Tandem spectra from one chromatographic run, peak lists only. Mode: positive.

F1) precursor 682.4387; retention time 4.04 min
<masses>120.0839 133.0885 134.0912 145.0898 163.0413 171.1070 177.1159 178.1173 189.1161 213.1264 221.1420 233.1432 251.1573 265.1690 277.1652 665.4075 666.4046 682.4382</masses>
<heights>7 100 8 19 5 10 47 5 13 5 12 12 5 6 6 12 8 6</heights>

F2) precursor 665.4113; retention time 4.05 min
<masses>120.0801 129.1040 133.0893 145.0883 156.0801 163.1046 175.0968 177.1148 182.0878 189.1190 213.1628 221.1405 229.1606 239.1466 245.1258 270.1056 362.2046 519.2432</masses>
<heights>18 17 100 18 8 10 9 54 8 11 10 13 10 9 11 10 14 8</heights>

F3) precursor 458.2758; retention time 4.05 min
<masses>122.0992 134.0638 136.0803 136.1155 152.0735 153.0778 154.0894 180.1049 181.1074 182.1213 183.1228 201.1292 247.1866 305.1901 307.2089 308.2108 315.1758 333.1922</masses>
<heights>12 31 8 32 100 11 25 30 7 71 10 9 17 9 40 8 13 8</heights>

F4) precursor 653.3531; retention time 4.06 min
<masses>136.0786 156.0825 159.0949 178.1189 183.1177 200.1381 215.1435 229.1576 235.1205 247.1111 260.1054 315.1333 336.1357 365.1722 367.2034 452.2131 651.2201 653.3522</masses>
<heights>1 1 1 1 1 1 2 2 1 1 1 1 1 1 1 1 1 100</heights>

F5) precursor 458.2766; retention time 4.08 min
<masses>120.0817 122.0987 129.1052 134.0627 136.0779 136.1146 152.0738 153.0756 154.0885 166.0897 180.1064 182.1212 183.1210 187.1093 201.1262 229.1605 247.1861 307.2089</masses>
<heights>17 14 12 36 17 24 100 13 19 17 26 84 14 16 12 12 16 30</heights>

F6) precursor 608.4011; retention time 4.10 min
<masses>120.0836 133.0891 134.0929 136.0808 148.0787 175.0995 177.1169 178.1205 221.1427 245.1194 265.1729 279.1365 287.1398 292.1042 591.3690 592.3802 606.2819 608.3949</masses>
<heights>12 100 13 10 6 6 54 7 15 10 7 9 7 8 16 7 8 7</heights>

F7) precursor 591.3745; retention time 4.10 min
<masses>120.0857 133.0894 136.0801 155.0754 171.1186 177.1167 178.1163 179.1309 180.1094 186.0899 201.1256 229.1580 233.1699 235.1138 245.1198 261.1663 298.1042 589.2258</masses>
<heights>31 100 51 21 26 39 27 22 24 25 34 36 19 25 31 21 22 24</heights>

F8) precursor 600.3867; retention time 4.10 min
<masses>143.1213 171.1170 172.1190 197.1318 201.1272 203.1427 228.1393 242.1544 243.1525 270.1865 299.1788 313.2313 341.2275 359.2413 398.2500 412.2683 483.3423 511.3343</masses>
<heights>51 100 16 13 9 19 32 91 23 26 22 21 14 13 13 9 15 11</heights>

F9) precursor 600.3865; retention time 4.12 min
<masses>136.0791 143.1210 157.1029 171.1170 197.1325 201.1277 203.1426 215.1428 228.1402 242.1551 243.1420 270.1852 285.1592 299.1765 313.2313 341.2267 398.2479 412.2721</masses>
<heights>17 61 21 100 17 19 18 17 40 98 27 21 17 25 18 23 16 15</heights>

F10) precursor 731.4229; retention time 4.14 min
<masses>177.1183 229.1583 731.4234</masses>
<heights>1 1 100</heights>

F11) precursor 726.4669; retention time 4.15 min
<masses>101.0632 131.0739 133.0891 145.0893 146.0938 175.0997 177.1160 178.1197 189.1159 215.1354 221.1431 233.1451 265.1680 277.1685 321.1995 709.4385 710.4397 726.4623</masses>
<heights>9 5 100 19 6 7 58 7 11 9 21 8 7 11 6 19 9 10</heights>

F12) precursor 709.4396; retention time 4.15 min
<masses>101.0633 131.0751 133.0892 134.0921 136.0792 145.0887 175.1008 177.1154 180.1005 189.1156 201.1276 215.1377 221.1430 233.1430 277.1702 365.2203 510.3412 709.4424</masses>
<heights>5 4 100 8 8 19 6 47 6 4 4 7 10 7 7 4 7 6</heights>

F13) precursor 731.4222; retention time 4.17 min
<masses>120.0832 129.1086 133.0898 175.0933 180.1051 185.1694 191.0867 200.1435 209.0933 243.1387 245.1245 297.1208 300.1619 363.1737 399.2326 728.3466 729.3235 731.4238</masses>
<heights>1 1 1 1 1 1 1 1 1 1 1 1 1 1 1 1 1 100</heights>

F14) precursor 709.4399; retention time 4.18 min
<masses>120.0848 133.0884 134.0916 155.0887 166.0940 177.1157 180.1062 182.0816 187.0792 196.0571 205.0947 213.1672 261.0995 262.1223 329.1539 378.2397 707.3684 709.4362</masses>
<heights>26 100 23 27 25 33 21 37 21 21 21 23 20 21 21 22 25 39</heights>

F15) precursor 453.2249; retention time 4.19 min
<masses>120.0849 122.0638 130.0677 150.0587 151.0618 152.0738 159.0943 185.0755 249.1116 263.1243 281.1347 282.1353 287.1471 288.1472 290.1364 304.1715 318.1353 336.1422</masses>
<heights>13 9 19 100 13 22 14 8 10 17 31 8 22 8 9 12 8 8</heights>

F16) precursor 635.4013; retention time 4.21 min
<masses>120.0831 126.0935 133.0893 136.0794 164.0758 165.0757 166.0877 177.1169 178.1213 180.1055 182.0862 215.1401 291.1762 306.1506 309.1877 315.1405 335.1482 633.2949</masses>
<heights>14 14 100 16 30 14 16 56 12 13 67 12 31 16 35 19 17 12</heights>

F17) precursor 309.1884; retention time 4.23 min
<masses>96.0485 114.0663 120.0830 126.0942 130.0906 136.0804 138.0946 164.0761 166.0886 168.1071 204.1091 209.1126 263.1786 264.1825 290.1534 291.1744 292.1757 309.1863</masses>
<heights>58 31 39 94 40 39 86 60 84 50 41 43 47 33 32 78 37 100</heights>

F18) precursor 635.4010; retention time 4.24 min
<masses>120.0856 129.1054 133.0873 136.0787 147.0903 164.0744 166.0914 177.1187 182.0841 201.1279 263.1469 291.1748 309.1865 311.1492 315.1376 347.1650 452.2327 453.2299</masses>
<heights>30 30 39 49 44 48 28 32 100 27 57 45 51 42 43 24 51 30</heights>

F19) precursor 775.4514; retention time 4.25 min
<masses>133.0896 164.0735 177.1123 182.0862 775.4525</masses>
<heights>1 1 1 1 100</heights>

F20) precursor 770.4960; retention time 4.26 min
<masses>101.0633 131.0725 133.0894 134.0928 145.0904 175.1012 177.1167 189.1143 215.1349 221.1440 233.1425 239.1510 265.1700 277.1710 283.1817 753.4672 754.4761 770.4942</masses>
<heights>6 5 100 6 12 8 52 12 7 16 8 5 7 7 4 12 8 11</heights>

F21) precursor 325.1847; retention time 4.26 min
<masses>126.0947 136.0790 137.0830 164.0748 165.0770 182.0850 279.0823</masses>
<heights>5 55 5 100 11 18 3</heights>

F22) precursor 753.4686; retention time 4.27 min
<masses>120.0809 133.0899 134.0957 141.0569 145.0896 151.0522 164.0759 175.1018 177.1176 178.1176 182.0854 187.1125 189.1178 221.1433 233.1429 245.1357 306.1657 357.1813</masses>
<heights>12 100 14 9 20 9 11 13 78 16 15 10 12 9 10 14 10 10</heights>

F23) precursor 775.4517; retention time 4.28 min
<masses>120.0836 126.0601 133.0911 141.0573 155.0740 159.0782 164.0699 177.1144 182.0840 215.1048 258.1243 276.1188 290.0871 296.1224 303.1814 480.1823 773.3356 775.4521</masses>
<heights>1 1 1 1 2 1 1 1 1 1 1 1 1 1 1 1 1 100</heights>

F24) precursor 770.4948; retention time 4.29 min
<masses>116.0746 133.0892 134.0906 171.1081 175.0983 177.1158 189.1162 211.0746 221.1421 229.1594 265.1655 277.1711 376.1982 387.2332 483.2009 500.2358 753.4723 770.4910</masses>
<heights>15 100 20 18 16 89 28 15 23 20 23 17 16 16 17 20 22 26</heights>

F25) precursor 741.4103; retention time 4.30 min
<masses>133.0662 180.1064 200.1468 201.1297 213.1148 229.1597 231.1063 245.1877 271.1117 285.1242 288.1295 302.1573 366.1431 437.1589 439.2359 448.1414 738.3182 741.4108</masses>
<heights>1 1 1 1 1 2 1 1 1 1 1 1 1 1 1 1 1 100</heights>

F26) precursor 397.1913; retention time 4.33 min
<masses>91.0579 117.0736 118.0697 119.0720 130.0694 131.0771 132.0833 144.0855 146.1010 162.0963 164.0758 190.0937 191.0953 235.1146 351.1845 352.1851 353.1869 397.1894</masses>
<heights>3 8 25 3 7 8 3 9 8 5 25 100 13 4 90 31 4 11</heights>

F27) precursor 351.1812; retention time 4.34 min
<masses>126.0960 130.0699 136.0805 137.0820 144.0849 152.0770 164.0798 175.1280 180.1088 190.0923 193.1373 196.1024 197.1055 251.1844 288.2110 334.2203 349.2216 351.1820</masses>
<heights>5 5 26 9 5 5 6 12 4 11 6 100 6 4 5 8 5 10</heights>

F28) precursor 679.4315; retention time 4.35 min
<masses>120.0815 164.0735 177.1152 180.1086 190.0892 220.1082 263.1403 269.1367 283.1518 330.1932 343.1750 344.1785 347.1946 351.1858 397.1901 398.1917 511.2494 677.2352</masses>
<heights>24 18 23 20 12 12 17 12 11 12 100 40 27 25 31 17 19 11</heights>

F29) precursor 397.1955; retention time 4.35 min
<masses>91.0575 117.0739 118.0701 119.0722 130.0692 131.0771 132.0839 144.0855 146.1009 162.0961 164.0759 165.0782 190.0943 191.0954 235.1148 351.1855 352.1857 353.1871</masses>
<heights>5 14 36 5 10 12 4 17 14 8 41 4 100 21 5 97 58 6</heights>

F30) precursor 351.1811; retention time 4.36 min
<masses>118.0683 122.1000 136.0793 137.0797 146.0659 162.0927 164.0768 175.1237 180.1088 190.0909 194.1141 196.1017 197.1080 208.0556 261.1232 287.1748 349.2323 351.1808</masses>
<heights>12 5 14 6 6 7 7 12 11 13 6 100 9 7 7 5 5 10</heights>

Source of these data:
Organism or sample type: Homo sapiens
MS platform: maXis
Study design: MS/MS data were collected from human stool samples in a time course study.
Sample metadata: method: maXis instrument, MS/MS; material: stool
Dataset: Human Stool Study from Human Stool
Keywords: Human, Time Course, Stool
MassIVE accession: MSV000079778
